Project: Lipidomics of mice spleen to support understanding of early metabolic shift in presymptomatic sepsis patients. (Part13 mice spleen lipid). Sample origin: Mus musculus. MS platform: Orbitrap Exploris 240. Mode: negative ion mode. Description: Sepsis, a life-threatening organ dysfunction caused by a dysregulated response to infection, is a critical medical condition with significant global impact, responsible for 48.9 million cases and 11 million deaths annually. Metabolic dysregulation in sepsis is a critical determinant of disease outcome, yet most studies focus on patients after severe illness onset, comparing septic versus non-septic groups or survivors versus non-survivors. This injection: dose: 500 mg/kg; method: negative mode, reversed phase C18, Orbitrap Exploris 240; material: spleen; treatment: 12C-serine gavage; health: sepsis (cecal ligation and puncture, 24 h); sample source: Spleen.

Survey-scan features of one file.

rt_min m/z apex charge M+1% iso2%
15.21 261.892 2.5e5 - - -
15.21 493.242 1.3e5 - - -
15.22 1469.946 6.2e5 1 89 -
15.26 239.060 4.2e5 - - -
15.26 313.078 2.8e5 1 24 -
15.26 224.027 2.0e5 - - -
15.26 297.047 1.7e5 - - -
15.26 225.025 1.6e5 - - -
15.29 1473.980 4.7e5 1 92 47
15.42 1423.964 3.8e5 1 78 37
15.43 223.028 1.0e6 - - -
15.43 224.027 1.3e5 - - -
15.45 1471.962 4.0e5 1 85 -
15.48 1475.995 4.8e5 1 93 46
15.58 223.028 5.3e5 - - -
15.65 1425.980 1.4e5 1 97 45
15.66 1473.978 1.8e5 1 93 -
15.67 1451.995 5.9e5 1 87 40
15.71 1478.010 2.5e5 1 92 40
16.20 205.840 1.9e5 - - -
16.37 229.921 1.3e5 - - -
16.84 502.138 1.7e5 - - -
16.84 491.359 1.6e5 - - -
16.86 207.837 2.0e5 - - -
16.87 377.273 1.3e5 - - -
18.70 339.200 2.4e5 - - -
18.70 504.135 1.2e5 - - -
18.75 494.106 1.2e5 1 27 -
19.07 263.889 1.6e5 - - -
20.39 265.951 1.9e5 - - -
20.59 469.913 1.3e5 - - -
20.65 212.911 1.3e5 - - -
20.67 333.938 2.3e5 - - -
20.77 605.888 1.3e5 - - -
20.78 296.890 1.3e5 - - -
20.93 231.932 2.1e5 - - -
20.96 238.932 3.1e5 - - -
20.97 306.919 3.8e5 - - -
20.97 442.894 2.6e5 - - -
20.97 367.906 2.6e5 - - -
20.97 503.881 1.5e5 - - -
20.98 578.869 3.0e5 - - -
20.98 374.906 2.9e5 - - -
20.98 646.856 2.5e5 - - -
20.98 401.925 2.0e5 - - -
20.98 435.894 1.3e5 - - -
20.99 510.881 2.7e5 - - -
20.99 714.843 2.3e5 - - -
20.99 215.868 1.6e5 - - -
20.99 996.822 1.6e5 - - -
20.99 537.901 1.5e5 - - -
21.00 371.901 4.2e5 - - -
21.00 507.876 3.4e5 - - -
21.00 643.850 2.4e5 - - -
21.00 711.837 2.1e5 - - -
21.00 906.839 1.6e5 - - -
21.00 847.810 1.4e5 - - -
21.00 850.817 1.3e5 - - -
21.00 961.793 1.3e5 - - -
21.00 757.832 1.3e5 - - -
21.01 235.926 9.2e5 - - -
21.01 439.888 4.0e5 - - -
21.01 203.087 3.5e5 - - -
21.01 860.846 3.2e5 1 22 -
21.01 808.833 2.9e5 - - -
21.01 343.995 2.2e5 - - -
21.01 575.863 2.1e5 - - -
21.01 922.817 2.1e5 1 34 -
21.01 838.853 1.8e5 - - -
21.01 825.820 1.5e5 - - -
21.01 782.829 1.5e5 - - -
21.01 779.825 1.4e5 - - -
21.02 656.885 8.1e5 1 9 -
21.02 724.872 6.9e5 1 14 -
21.02 650.867 5.5e5 1 15 7
21.02 604.871 5.5e5 - - -
21.02 792.860 4.8e5 1 14 -
21.02 566.903 4.3e5 1 25 19
21.02 430.928 4.3e5 1 19 16
21.02 634.890 4.0e5 1 32 27
21.02 740.846 3.9e5 - - -
21.02 468.897 3.7e5 - - -
21.02 498.915 3.6e5 1 25 17
21.02 702.877 3.3e5 1 22 23
21.02 854.829 2.8e5 1 31 -
21.02 876.821 2.3e5 1 40 -
21.02 770.865 2.2e5 1 30 24
21.02 928.834 2.1e5 - - -
21.02 734.828 2.0e5 - - -
21.02 400.909 1.8e5 - - -
21.02 944.807 1.7e5 - - -
21.02 866.795 1.7e5 - - -
21.02 332.922 1.6e5 - - -
21.02 1006.780 1.5e5 1 34 -
21.02 730.821 1.5e5 - - -
21.02 798.807 1.4e5 - - -
21.02 844.802 1.2e5 - - -
21.04 226.966 9.1e5 1 13 13
21.04 294.953 8.1e5 - - -
21.04 582.880 6.2e5 1 13 -
